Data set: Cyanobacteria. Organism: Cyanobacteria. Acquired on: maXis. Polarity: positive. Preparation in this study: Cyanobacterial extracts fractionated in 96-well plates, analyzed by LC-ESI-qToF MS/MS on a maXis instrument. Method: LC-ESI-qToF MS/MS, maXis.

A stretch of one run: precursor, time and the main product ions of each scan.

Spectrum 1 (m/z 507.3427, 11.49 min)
# | m/z | Intensität
:-: | :-: | :-:
1 | 156.1493 | 53
2 | 192.1394 | 50
3 | 268.3084 | 48
4 | 270.3235 | 55
5 | 330.6756 | 53
6 | 331.1788 | 47
7 | 423.4622 | 47
8 | 437.2380 | 53
9 | 441.2895 | 64
10 | 504.5184 | 100

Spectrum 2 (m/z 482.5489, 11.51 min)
# | m/z | Intensität
:-: | :-: | :-:
1 | 225.1653 | 16
2 | 226.2536 | 26
3 | 253.1750 | 15
4 | 254.2818 | 23
5 | 258.2762 | 14
6 | 413.2592 | 31
7 | 441.2956 | 100
8 | 452.3002 | 16
9 | 480.5095 | 55
10 | 480.8172 | 17

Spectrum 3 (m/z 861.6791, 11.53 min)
# | m/z | Intensität
:-: | :-: | :-:
1 | 181.0510 | 21
2 | 226.9494 | 34
3 | 366.2328 | 19
4 | 421.2586 | 24
5 | 441.2941 | 30
6 | 447.2689 | 19
7 | 449.3252 | 23
8 | 521.3433 | 24
9 | 629.4811 | 24
10 | 859.5340 | 100

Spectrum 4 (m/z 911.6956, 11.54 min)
# | m/z | Intensität
:-: | :-: | :-:
1 | 226.9498 | 10
2 | 340.0887 | 9
3 | 391.2440 | 12
4 | 443.2313 | 8
5 | 494.5658 | 100
6 | 495.5657 | 28
7 | 496.5669 | 9
8 | 697.4623 | 12
9 | 909.6545 | 13
10 | 909.8390 | 11

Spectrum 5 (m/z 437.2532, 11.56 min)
# | m/z | Intensität
:-: | :-: | :-:
1 | 230.9833 | 56
2 | 253.8749 | 40
3 | 320.8770 | 37
4 | 321.8651 | 39
5 | 362.9307 | 39
6 | 434.2290 | 43
7 | 434.2858 | 100
8 | 435.2127 | 56
9 | 435.2891 | 68
10 | 435.3670 | 35

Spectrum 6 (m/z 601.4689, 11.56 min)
# | m/z | Intensität
:-: | :-: | :-:
1 | 134.0952 | 54
2 | 158.9603 | 69
3 | 226.9565 | 88
4 | 271.8993 | 60
5 | 291.1904 | 100
6 | 315.2199 | 53
7 | 435.1512 | 53
8 | 469.9244 | 62
9 | 558.5585 | 57
10 | 599.3455 | 85

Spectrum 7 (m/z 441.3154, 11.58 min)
# | m/z | Intensität
:-: | :-: | :-:
1 | 197.9762 | 59
2 | 215.0979 | 89
3 | 252.8714 | 60
4 | 302.9861 | 52
5 | 313.1466 | 61
6 | 382.1544 | 53
7 | 395.3691 | 54
8 | 438.2384 | 100
9 | 439.2240 | 64
10 | 439.2524 | 55

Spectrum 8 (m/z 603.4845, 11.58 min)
# | m/z | Intensität
:-: | :-: | :-:
1 | 158.9657 | 8
2 | 226.9529 | 4
3 | 292.2036 | 4
4 | 347.3094 | 5
5 | 397.2311 | 4
6 | 430.9141 | 6
7 | 475.2980 | 6
8 | 601.2956 | 4
9 | 601.3563 | 4
10 | 601.4449 | 100

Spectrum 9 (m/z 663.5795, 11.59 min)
# | m/z | Intensität
:-: | :-: | :-:
1 | 153.0516 | 74
2 | 226.9508 | 100
3 | 362.9302 | 55
4 | 430.9131 | 37
5 | 492.4056 | 54
6 | 529.8236 | 31
7 | 660.3364 | 32
8 | 660.5161 | 39
9 | 661.5121 | 36
10 | 661.6041 | 41

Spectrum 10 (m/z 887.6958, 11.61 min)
# | m/z | Intensität
:-: | :-: | :-:
1 | 226.9507 | 52
2 | 265.1437 | 31
3 | 376.2498 | 43
4 | 389.2655 | 33
5 | 463.2608 | 51
6 | 518.3667 | 37
7 | 601.4437 | 46
8 | 669.4515 | 33
9 | 727.5366 | 32
10 | 885.6445 | 100

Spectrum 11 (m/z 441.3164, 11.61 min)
# | m/z | Intensität
:-: | :-: | :-:
1 | 104.9895 | 53
2 | 158.9699 | 57
3 | 176.0828 | 59
4 | 265.9674 | 56
5 | 315.1673 | 51
6 | 370.9679 | 56
7 | 421.2387 | 47
8 | 438.2468 | 100
9 | 438.5103 | 82
10 | 439.2174 | 64

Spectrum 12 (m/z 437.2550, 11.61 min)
# | m/z | Intensität
:-: | :-: | :-:
1 | 150.1330 | 31
2 | 198.1865 | 31
3 | 301.2087 | 31
4 | 353.1158 | 30
5 | 359.2527 | 31
6 | 376.2685 | 33
7 | 434.2855 | 100
8 | 434.7627 | 38
9 | 435.2060 | 46
10 | 435.2891 | 40

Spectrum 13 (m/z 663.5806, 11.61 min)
# | m/z | Intensität
:-: | :-: | :-:
1 | 158.9626 | 52
2 | 173.1166 | 43
3 | 226.9535 | 100
4 | 265.2150 | 49
5 | 519.4365 | 43
6 | 521.4232 | 51
7 | 533.4208 | 63
8 | 660.3632 | 58
9 | 660.5268 | 53
10 | 661.6238 | 61

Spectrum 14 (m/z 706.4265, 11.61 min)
# | m/z | Intensität
:-: | :-: | :-:
1 | 158.9670 | 19
2 | 226.9549 | 18
3 | 362.9271 | 13
4 | 430.9137 | 18
5 | 459.2165 | 14
6 | 559.2697 | 100
7 | 560.2750 | 33
8 | 587.2654 | 12
9 | 619.2917 | 91
10 | 620.2951 | 34

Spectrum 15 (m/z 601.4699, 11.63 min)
# | m/z | Intensität
:-: | :-: | :-:
1 | 226.9497 | 57
2 | 291.1944 | 77
3 | 347.2275 | 61
4 | 353.2293 | 48
5 | 362.9263 | 53
6 | 421.1525 | 58
7 | 475.3032 | 73
8 | 563.4590 | 51
9 | 598.3953 | 89
10 | 599.3356 | 100

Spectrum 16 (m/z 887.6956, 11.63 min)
# | m/z | Intensität
:-: | :-: | :-:
1 | 181.0459 | 29
2 | 226.9530 | 48
3 | 291.1924 | 28
4 | 293.1301 | 31
5 | 309.2034 | 29
6 | 459.3430 | 33
7 | 547.3599 | 38
8 | 673.4693 | 33
9 | 688.4754 | 28
10 | 885.6382 | 100

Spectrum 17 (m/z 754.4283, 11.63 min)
# | m/z | Intensität
:-: | :-: | :-:
1 | 515.2396 | 6
2 | 559.2701 | 56
3 | 560.2726 | 24
4 | 561.2729 | 10
5 | 587.2634 | 16
6 | 588.2641 | 8
7 | 633.3076 | 100
8 | 634.3099 | 40
9 | 635.3170 | 9
10 | 636.3105 | 5

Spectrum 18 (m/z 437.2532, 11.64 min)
# | m/z | Intensität
:-: | :-: | :-:
1 | 159.9665 | 25
2 | 188.9913 | 26
3 | 212.2151 | 27
4 | 300.9628 | 23
5 | 320.8596 | 23
6 | 371.1801 | 35
7 | 374.2609 | 29
8 | 395.2817 | 26
9 | 434.2896 | 100
10 | 435.2956 | 26

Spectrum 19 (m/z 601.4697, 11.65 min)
# | m/z | Intensität
:-: | :-: | :-:
1 | 226.9529 | 51
2 | 291.1928 | 100
3 | 313.2772 | 52
4 | 475.3027 | 47
5 | 515.3289 | 42
6 | 559.5549 | 40
7 | 566.8807 | 42
8 | 598.3917 | 38
9 | 599.3258 | 52
10 | 599.4638 | 34

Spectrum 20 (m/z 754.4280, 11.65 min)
# | m/z | Intensität
:-: | :-: | :-:
1 | 473.2320 | 3
2 | 531.2333 | 4
3 | 559.2692 | 77
4 | 560.2691 | 27
5 | 561.2761 | 9
6 | 587.2642 | 16
7 | 588.2723 | 11
8 | 633.3077 | 100
9 | 634.3093 | 53
10 | 635.3128 | 12

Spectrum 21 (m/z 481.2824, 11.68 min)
# | m/z | Intensität
:-: | :-: | :-:
1 | 130.1586 | 40
2 | 183.0633 | 27
3 | 243.9416 | 41
4 | 254.2866 | 50
5 | 278.6912 | 25
6 | 305.1508 | 26
7 | 355.0317 | 23
8 | 441.2967 | 100
9 | 442.3014 | 23
10 | 478.1585 | 25

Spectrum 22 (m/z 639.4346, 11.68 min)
# | m/z | Intensität
:-: | :-: | :-:
1 | 121.0996 | 52
2 | 165.0098 | 70
3 | 199.1001 | 56
4 | 217.1922 | 90
5 | 226.9566 | 100
6 | 227.9568 | 54
7 | 255.2292 | 47
8 | 359.0929 | 64
9 | 569.3179 | 94
10 | 637.3943 | 69

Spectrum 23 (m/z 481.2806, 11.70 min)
# | m/z | Intensität
:-: | :-: | :-:
1 | 137.1099 | 19
2 | 226.2531 | 20
3 | 254.2817 | 27
4 | 441.2941 | 100
5 | 442.3027 | 35
6 | 461.4785 | 20
7 | 464.5166 | 19
8 | 465.5230 | 18
9 | 478.4409 | 23
10 | 479.3837 | 25

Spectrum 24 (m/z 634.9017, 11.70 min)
# | m/z | Intensität
:-: | :-: | :-:
1 | 158.9641 | 43
2 | 226.9497 | 100
3 | 294.9388 | 17
4 | 362.9270 | 43
5 | 430.9166 | 58
6 | 498.8976 | 15
7 | 569.3089 | 24
8 | 597.4807 | 15
9 | 633.1473 | 15
10 | 633.3875 | 14

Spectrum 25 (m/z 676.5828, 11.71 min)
# | m/z | Intensität
:-: | :-: | :-:
1 | 158.9628 | 59
2 | 200.9462 | 43
3 | 226.9496 | 52
4 | 362.9266 | 36
5 | 472.9013 | 40
6 | 573.4393 | 100
7 | 574.4489 | 49
8 | 601.4889 | 45
9 | 642.9039 | 57
10 | 674.4869 | 41

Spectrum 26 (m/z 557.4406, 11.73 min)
# | m/z | Intensität
:-: | :-: | :-:
1 | 137.1310 | 29
2 | 197.9757 | 34
3 | 271.2336 | 36
4 | 279.1943 | 35
5 | 430.2458 | 29
6 | 511.1541 | 32
7 | 554.5964 | 44
8 | 554.8605 | 34
9 | 555.3013 | 31
10 | 555.4385 | 100

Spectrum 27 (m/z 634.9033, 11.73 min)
# | m/z | Intensität
:-: | :-: | :-:
1 | 158.9639 | 50
2 | 226.9503 | 79
3 | 265.9575 | 30
4 | 311.2962 | 26
5 | 362.9261 | 73
6 | 430.9158 | 100
7 | 498.9047 | 41
8 | 598.3912 | 24
9 | 631.4794 | 25
10 | 631.5345 | 23

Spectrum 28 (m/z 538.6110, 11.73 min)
# | m/z | Intensität
:-: | :-: | :-:
1 | 105.9783 | 7
2 | 158.9944 | 6
3 | 186.0886 | 7
4 | 226.9512 | 6
5 | 265.9612 | 17
6 | 284.2939 | 14
7 | 535.3207 | 8
8 | 535.3721 | 9
9 | 536.2730 | 8
10 | 536.5750 | 100

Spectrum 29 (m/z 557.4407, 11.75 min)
# | m/z | Intensität
:-: | :-: | :-:
1 | 226.9546 | 42
2 | 283.2832 | 47
3 | 299.2001 | 100
4 | 365.0311 | 43
5 | 491.2417 | 62
6 | 514.3549 | 50
7 | 554.3807 | 67
8 | 554.8733 | 47
9 | 555.3171 | 56
10 | 555.4752 | 57

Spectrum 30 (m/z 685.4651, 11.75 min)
# | m/z | Intensität
:-: | :-: | :-:
1 | 140.0481 | 7
2 | 150.1299 | 7
3 | 158.9671 | 6
4 | 215.2059 | 7
5 | 217.1663 | 6
6 | 226.9524 | 17
7 | 650.4312 | 7
8 | 654.9305 | 6
9 | 682.4858 | 9
10 | 683.4346 | 100
